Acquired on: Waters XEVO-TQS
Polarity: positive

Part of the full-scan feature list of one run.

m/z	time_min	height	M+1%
126.957	0.22	2.0e6	-
223.076	0.25	2.3e6	-
188.754	0.25	2.0e6	-
75.148	0.25	1.6e6	-
138.676	0.29	3.9e6	-
158.848	0.29	3.4e6	-
126.125	0.29	2.7e6	-
138.740	0.29	2.4e6	-
138.997	0.29	2.4e6	-
162.306	0.29	2.3e6	-
181.710	0.29	1.5e6	-
129.007	0.32	5.8e6	-
128.750	0.32	4.5e6	-
129.263	0.32	3.1e6	-
113.317	0.32	2.9e6	-
159.233	0.32	2.8e6	-
113.701	0.32	2.5e6	-
69.768	0.32	2.2e6	-
116.135	0.32	2.1e6	-
234.987	0.32	2.1e6	-
128.494	0.32	1.8e6	-
110.883	0.36	3.6e6	-
189.010	0.36	2.2e6	-
118.760	0.36	2.2e6	-
189.074	0.36	2.1e6	-
124.972	0.36	1.6e6	-
95.129	0.36	1.5e6	-
194.965	0.39	2.7e6	-
193.941	0.39	2.7e6	-
117.159	0.39	2.5e6	-
128.046	0.39	2.4e6	-
70.024	0.39	2.0e6	-
145.465	0.39	1.9e6	-
127.277	0.39	1.9e6	-
174.922	0.39	1.6e6	-
68.551	0.42	2.4e6	-
175.114	0.42	2.4e6	-
387.314	0.42	1.9e6	-
116.711	0.46	2.6e6	-
100.701	0.46	2.3e6	-
125.869	0.46	1.9e6	-
182.094	0.46	1.7e6	-
178.700	0.46	1.4e6	-
194.005	0.46	1.4e6	-
220.643	0.49	2.3e6	-
117.223	0.49	2.0e6	-
293.320	0.49	1.7e6	-
113.381	0.49	1.7e6	-
116.775	0.49	1.6e6	-
174.089	0.49	1.5e6	-
175.242	0.53	2.4e6	-
149.307	0.53	2.3e6	-
131.696	0.53	2.1e6	-
174.986	0.53	2.1e6	-
74.764	0.53	1.9e6	-
181.902	0.53	1.8e6	-
75.276	0.53	1.7e6	-
99.484	0.53	1.6e6	-
133.041	0.53	1.6e6	-
221.219	0.53	1.4e6	-
132.849	0.56	2.5e6	-
83.538	0.56	2.4e6	-
125.740	0.56	2.1e6	-
147.770	0.56	1.8e6	-
147.834	0.56	1.7e6	-
175.178	0.56	1.6e6	-
225.061	0.56	1.4e6	-
223.204	0.56	1.3e6	-
235.115	0.59	2.4e6	-
130.415	0.59	2.1e6	-
145.913	0.59	2.1e6	-
132.144	0.59	2.0e6	-
129.647	0.59	2.0e6	-
133.681	0.59	2.0e6	-
220.963	0.59	1.8e6	-
235.243	0.59	1.8e6	-
174.730	0.59	1.7e6	-
175.306	0.59	1.6e6	-
222.564	0.59	1.6e6	-
386.994	0.59	1.5e6	-
150.331	0.63	2.9e6	-
133.233	0.63	2.5e6	-
156.863	0.63	2.0e6	-
175.050	0.63	1.9e6	-
149.563	0.63	1.6e6	-
348.961	0.63	1.3e6	-
158.784	0.66	2.7e6	-
87.508	0.66	2.3e6	-
115.814	0.66	2.0e6	-
115.686	0.66	1.7e6	-
193.684	0.66	1.6e6	-
143.351	0.70	2.3e6	-
174.153	0.70	1.9e6	-
177.739	0.70	1.7e6	-
142.583	0.70	1.7e6	-
69.832	0.70	1.7e6	-
69.896	0.70	1.5e6	-
296.265	0.70	1.5e6	-
173.961	0.73	1.8e6	-
160.257	0.73	1.8e6	-
75.084	0.73	1.7e6	-
222.500	0.73	1.7e6	-
75.148	0.73	1.6e6	-
160.321	0.73	1.2e6	-
112.740	0.76	2.1e6	-
115.942	0.80	2.3e6	-
234.987	0.80	2.2e6	-
161.538	0.80	2.1e6	-
119.144	0.83	2.0e6	-
234.859	0.83	2.0e6	-
116.967	0.87	2.9e6	-
181.966	0.87	2.8e6	-
116.839	0.87	2.2e6	-
85.587	0.87	2.2e6	-
145.593	0.87	2.2e6	-
116.647	0.87	2.1e6	-
148.474	0.87	2.0e6	-
179.084	0.87	1.9e6	-
199.127	0.87	1.9e6	-
227.110	0.87	1.9e6	-
194.901	0.87	1.8e6	-
117.031	0.90	3.1e6	-
160.449	0.90	2.7e6	-
128.174	0.90	2.6e6	-
127.277	0.90	2.5e6	-
143.287	0.90	1.8e6	-
116.903	0.93	2.8e6	-
142.775	0.93	2.8e6	-
143.159	0.93	2.6e6	-
117.543	0.93	2.6e6	-
117.223	0.93	2.1e6	-
157.952	0.93	1.6e6	-
222.628	0.97	2.8e6	-
148.538	0.97	2.6e6	-
126.957	0.97	2.2e6	-
128.622	0.97	2.0e6	-
73.483	0.97	1.5e6	-
140.854	0.97	1.4e6	-
138.869	1.00	2.0e6	-
235.115	1.00	1.9e6	-
129.583	1.00	1.9e6	-
224.677	1.00	1.8e6	-
74.892	1.00	1.7e6	-
163.139	1.00	1.7e6	-
126.253	1.04	3.2e6	-
113.317	1.04	2.8e6	-
112.676	1.04	2.3e6	-
88.341	1.04	2.0e6	-
74.828	1.04	1.6e6	-
220.899	1.07	5.5e6	-
85.715	1.07	2.0e6	-
199.191	1.07	1.7e6	-
222.820	1.10	3.5e6	-
148.026	1.10	3.2e6	-
84.370	1.10	2.2e6	-
125.869	1.10	1.8e6	-
84.050	1.14	5.3e6	-
194.389	1.14	3.0e6	-
84.754	1.14	2.9e6	-
222.564	1.14	2.8e6	-
179.148	1.14	2.4e6	-
128.494	1.14	1.9e6	-
296.329	1.17	2.8e6	-
193.748	1.17	2.7e6	-
97.691	1.17	2.5e6	-
221.091	1.21	5.4e6	-
221.027	1.21	5.2e6	-
86.548	1.21	4.1e6	-
220.835	1.21	4.0e6	-
220.643	1.21	3.8e6	-
150.331	1.21	3.8e6	-
221.219	1.21	3.7e6	-
222.756	1.21	3.4e6	-
295.753	1.21	3.1e6	-
296.073	1.21	3.1e6	-
143.031	1.21	2.9e6	-
222.884	1.21	2.6e6	-
142.839	1.21	2.4e6	-
298.122	1.21	2.3e6	-
178.636	1.21	2.3e6	-
160.065	1.21	2.2e6	-
116.070	1.21	2.1e6	-
86.355	1.21	2.1e6	-
116.263	1.21	1.9e6	-
119.080	1.21	1.8e6	-
222.948	1.24	4.1e6	-
220.579	1.24	3.7e6	-
223.012	1.24	3.6e6	-
297.994	1.24	3.0e6	-
296.265	1.24	3.0e6	-
295.689	1.24	3.0e6	-
296.009	1.24	2.9e6	-
171.464	1.24	2.8e6	-
125.100	1.24	2.7e6	-
143.159	1.24	2.4e6	-
223.268	1.24	2.3e6	-
297.930	1.24	2.2e6	-
127.149	1.24	2.0e6	-
113.253	1.27	5.8e6	-
223.076	1.27	4.5e6	-
134.066	1.27	3.5e6	-
127.790	1.27	3.0e6	-
147.642	1.27	2.7e6	-
116.199	1.27	2.6e6	-
148.154	1.27	1.7e6	-
224.165	1.31	9.3e6	-
224.357	1.31	8.7e6	-
224.101	1.31	8.4e6	-
224.037	1.31	8.4e6	-
182.158	1.31	3.6e6	-
131.504	1.31	3.1e6	-
101.533	1.31	3.0e6	-
181.902	1.31	2.8e6	-
138.804	1.31	2.6e6	-
149.563	1.31	2.5e6	-
132.913	1.31	2.1e6	-
223.909	1.34	9.0e6	-
223.973	1.34	7.9e6	-
223.845	1.34	7.2e6	-
221.155	1.34	6.0e6	-
111.396	1.34	5.9e6	-
223.653	1.34	5.4e6	-
220.963	1.34	5.3e6	-
223.589	1.34	4.7e6	-
220.771	1.34	4.3e6	-
223.204	1.34	4.1e6	-
222.692	1.34	3.1e6	-
143.223	1.34	3.0e6	-
220.515	1.34	3.0e6	-
223.140	1.34	2.9e6	-
116.903	1.34	2.8e6	-
295.881	1.34	2.8e6	-
296.137	1.34	2.7e6	-
140.854	1.34	2.7e6	-
111.460	1.34	2.6e6	-
83.025	1.34	2.5e6	-
94.745	1.34	2.4e6	-
111.139	1.38	1.1e7	-
111.011	1.38	1.0e7	-
111.075	1.38	9.7e6	-
149.883	1.38	5.3e6	-
87.380	1.38	4.9e6	-
178.508	1.38	4.0e6	-
116.135	1.38	2.4e6	-
125.869	1.41	8.8e6	-
102.174	1.41	6.9e6	-
125.805	1.41	6.7e6	-
133.745	1.41	5.3e6	-
125.612	1.41	5.1e6	-
125.740	1.41	5.0e6	-
113.189	1.41	4.8e6	-
100.957	1.41	4.5e6	-
133.681	1.41	4.4e6	-
125.676	1.41	4.4e6	-
112.676	1.41	4.1e6	-
112.740	1.41	3.8e6	-
142.199	1.41	3.7e6	-
141.814	1.41	3.6e6	-
100.701	1.41	3.4e6	-
142.070	1.41	3.3e6	-
222.372	1.41	3.2e6	-
132.849	1.41	3.1e6	-
141.686	1.41	2.8e6	-
142.967	1.41	2.7e6	-
112.164	1.41	2.7e6	-
161.410	1.41	2.6e6	-
117.031	1.41	2.2e6	-
130.800	1.44	2.5e7	-
130.864	1.44	2.4e7	-
130.736	1.44	2.3e7	-
130.672	1.44	2.3e7	-
130.543	1.44	1.6e7	-
130.479	1.44	7.5e6	-
134.002	1.44	4.9e6	-
134.194	1.44	4.6e6	-
133.873	1.44	4.6e6	-
134.130	1.44	4.5e6	-
134.258	1.44	4.4e6	-
133.809	1.44	4.4e6	-
134.322	1.44	4.0e6	-
126.381	1.44	3.8e6	-
133.617	1.44	3.7e6	-
178.956	1.44	3.2e6	-
111.908	1.44	3.0e6	-
177.547	1.44	2.8e6	-
127.213	1.44	2.8e6	-
193.748	1.44	2.8e6	-
111.652	1.44	2.3e6	-
128.558	1.44	2.3e6	-
126.701	1.44	2.0e6	-
239.213	1.48	8.8e6	-
238.893	1.48	8.8e6	-
238.765	1.48	8.6e6	-
224.229	1.48	8.4e6	-
239.085	1.48	8.3e6	-
239.021	1.48	8.2e6	-
238.829	1.48	8.1e6	-
239.405	1.48	7.7e6	-
114.213	1.48	6.9e6	-
238.701	1.48	6.8e6	-
113.957	1.48	6.1e6	-
114.149	1.48	5.3e6	-
224.421	1.48	5.3e6	-
134.386	1.48	3.3e6	-
239.533	1.48	3.1e6	-
169.158	1.48	2.7e6	-
86.163	1.48	2.7e6	-
139.189	1.48	2.7e6	-
145.465	1.48	2.2e6	-
239.277	1.51	1.1e7	-
239.149	1.51	9.8e6	-
223.781	1.51	7.9e6	-
238.957	1.51	7.5e6	-
239.341	1.51	7.5e6	-
224.293	1.51	7.4e6	-
223.717	1.51	7.1e6	-
113.829	1.51	5.4e6	-
238.637	1.51	5.0e6	-
113.765	1.51	4.5e6	-
239.469	1.51	4.4e6	-
133.938	1.51	3.8e6	-
117.095	1.51	3.6e6	-
179.084	1.51	2.8e6	-
133.553	1.51	2.6e6	-
132.977	1.51	2.5e6	-
83.153	1.51	2.2e6	-
114.085	1.55	4.4e6	-
150.331	1.55	4.1e6	-
101.085	1.55	3.9e6	-
116.775	1.55	3.5e6	-
85.331	1.55	3.5e6	-
179.276	1.55	3.4e6	-
116.967	1.55	3.2e6	-
179.212	1.55	2.9e6	-
148.794	1.55	2.8e6	-
227.303	1.58	1.1e8	-
227.239	1.58	1.1e8	-
226.918	1.58	1.0e8	-
227.110	1.58	1.0e8	-
227.367	1.58	9.5e7	-
226.790	1.58	9.1e7	-
227.431	1.58	8.8e7	-
226.726	1.58	7.6e7	-
227.495	1.58	7.0e7	-
226.662	1.58	5.6e7	-
227.559	1.58	4.3e7	-
226.598	1.58	2.6e7	-
227.687	1.58	2.1e7	-
227.623	1.58	1.9e7	-
228.007	1.58	1.9e7	-
228.135	1.58	1.8e7	-
227.879	1.58	1.8e7	-
228.263	1.58	1.8e7	-
228.071	1.58	1.7e7	-
227.943	1.58	1.5e7	-
228.199	1.58	1.5e7	-
228.391	1.58	1.4e7	-
228.455	1.58	1.2e7	-
114.277	1.58	5.2e6	-
113.893	1.58	4.7e6	-
113.637	1.58	4.1e6	-
209.181	1.58	3.4e6	-
98.203	1.58	3.1e6	-
170.631	1.58	3.0e6	-
82.769	1.58	2.9e6	-
114.021	1.61	5.5e6	-
84.626	1.61	5.1e6	-
85.075	1.61	5.0e6	-
146.105	1.61	2.9e6	-
114.405	1.61	2.7e6	-
99.164	1.61	2.6e6	-
113.573	1.61	2.5e6	-
124.139	1.61	2.5e6	-
222.948	1.61	2.5e6	-
283.331	1.65	1.0e7	-
283.203	1.65	8.3e6	-
101.213	1.65	5.9e6	-
129.839	1.65	5.8e6	-
98.075	1.65	5.2e6	-
100.765	1.65	4.8e6	-
97.691	1.65	4.4e6	-
100.445	1.65	4.4e6	-
98.139	1.65	4.1e6	-
97.178	1.65	3.6e6	-
100.637	1.65	3.5e6	-
97.563	1.65	2.9e6	-
98.331	1.65	2.6e6	-
283.139	1.68	1.2e7	-
283.267	1.68	1.1e7	-
282.947	1.68	1.0e7	-
283.011	1.68	1.0e7	-
111.203	1.68	1.0e7	-
283.459	1.68	9.3e6	-
282.819	1.68	8.8e6	-
195.157	1.68	8.0e6	-
195.093	1.68	7.9e6	-
194.837	1.68	7.6e6	-
195.221	1.68	7.3e6	-
282.755	1.68	7.1e6	-
112.292	1.68	6.1e6	-
